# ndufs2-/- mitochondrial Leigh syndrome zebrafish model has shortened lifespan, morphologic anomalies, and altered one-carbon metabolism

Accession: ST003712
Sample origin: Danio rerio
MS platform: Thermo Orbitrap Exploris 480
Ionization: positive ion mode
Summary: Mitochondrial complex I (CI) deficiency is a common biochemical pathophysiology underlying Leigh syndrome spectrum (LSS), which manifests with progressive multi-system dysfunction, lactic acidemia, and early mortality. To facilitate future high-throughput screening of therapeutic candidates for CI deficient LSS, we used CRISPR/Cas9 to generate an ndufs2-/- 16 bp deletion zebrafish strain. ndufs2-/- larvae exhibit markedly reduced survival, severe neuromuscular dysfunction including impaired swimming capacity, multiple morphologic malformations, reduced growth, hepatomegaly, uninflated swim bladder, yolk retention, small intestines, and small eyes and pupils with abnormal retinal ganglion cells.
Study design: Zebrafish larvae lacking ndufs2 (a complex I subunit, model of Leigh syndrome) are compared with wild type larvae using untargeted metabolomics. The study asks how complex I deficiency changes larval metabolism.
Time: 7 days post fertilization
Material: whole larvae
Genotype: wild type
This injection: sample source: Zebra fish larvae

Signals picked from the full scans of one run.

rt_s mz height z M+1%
488 997.414 4.6e5 - -
488 701.322 4.6e5 - -
488 1087.541 4.3e5 - -
488 997.246 3.9e5 - -
488 248.161 3.4e5 - -
488 246.182 3.3e5 - -
488 1088.087 3.3e5 - -
488 263.051 3.1e5 - -
488 198.089 2.6e5 - -
488 416.239 2.5e5 - -
488 871.402 2.3e5 3 98
488 696.206 2.2e5 - -
488 187.127 2.1e5 - -
488 728.723 1.9e5 3 97
488 194.033 1.8e5 - -
488 1196.896 1.8e5 - -
489 242.127 1.5e6 1 10
489 185.071 1.4e6 - -
489 1087.814 8.8e5 - -
489 125.000 8.0e5 - -
489 1196.695 6.4e5 - -
489 599.857 6.3e5 2 57
489 315.143 6.2e5 - -
489 131.034 5.1e5 - -
489 156.042 3.8e5 - -
489 997.330 3.7e5 - -
489 196.074 3.6e5 - -
489 1088.361 3.1e5 - -
489 1140.011 3.1e5 - -
489 514.143 2.7e5 - -
489 192.025 2.5e5 - -
489 243.122 2.1e5 - -
489 239.149 2.0e5 - -
489 847.184 1.8e5 - -
489 91.785 1.8e5 - -
489 592.163 1.8e5 - -
489 1144.017 1.3e5 - -
489 91.785 1.0e5 - -
491 550.206 1.5e6 1 16
491 405.096 1.3e6 1 13
491 395.162 1.1e6 - -
491 289.188 3.4e5 - -
491 1088.269 3.2e5 - -
491 405.199 3.1e5 - -
491 85.029 2.3e5 - -
491 252.108 2.3e5 - -
491 379.140 2.1e5 - -
491 132.054 1.8e5 - -
491 353.109 1.8e5 - -
491 98.984 1.7e5 - -
491 628.010 1.5e5 - -
491 159.113 1.4e5 - -
492 367.148 8.5e5 - -
492 572.188 6.3e5 - -
492 428.180 4.4e5 - -
492 367.130 3.9e5 - -
492 449.089 3.6e5 - -
492 300.007 3.1e5 - -
492 297.589 2.8e5 - -
492 339.109 2.5e5 - -
492 367.152 2.3e5 - -
492 305.183 1.9e5 - -
492 411.104 1.9e5 - -
492 606.371 1.8e5 - -
492 465.063 1.8e5 - -
492 113.071 1.5e5 - -
492 186.124 1.5e5 - -
492 346.209 1.3e5 - -
493 368.137 7.4e5 - -
493 184.082 4.0e5 - -
493 911.538 3.1e5 - -
493 284.033 2.7e5 - -
493 226.776 2.5e5 - -
493 345.107 2.4e5 - -
493 353.097 2.2e5 - -
493 428.107 2.0e5 - -
493 367.125 1.8e5 - -
493 610.185 1.6e5 - -
493 588.163 1.5e5 - -
495 148.072 5.0e5 - -
495 144.066 5.0e5 - -
495 367.150 3.2e5 - -
495 280.140 1.8e5 - -
495 474.136 1.8e5 - -
495 431.237 1.4e5 - -
496 358.123 2.6e5 - -
496 332.194 1.9e5 - -
496 125.071 1.4e5 - -
496 341.194 1.1e5 - -
498 336.141 1.1e6 1 12
498 172.072 1.0e6 - -
498 90.091 2.6e5 - -
498 628.384 1.7e5 - -
498 788.369 1.7e5 - -
498 337.080 1.7e5 - -
498 541.189 1.3e5 - -
498 361.076 1.2e5 - -
498 376.220 1.1e5 - -
498 366.025 9.0e4 - -
499 88.039 1.3e6 - -
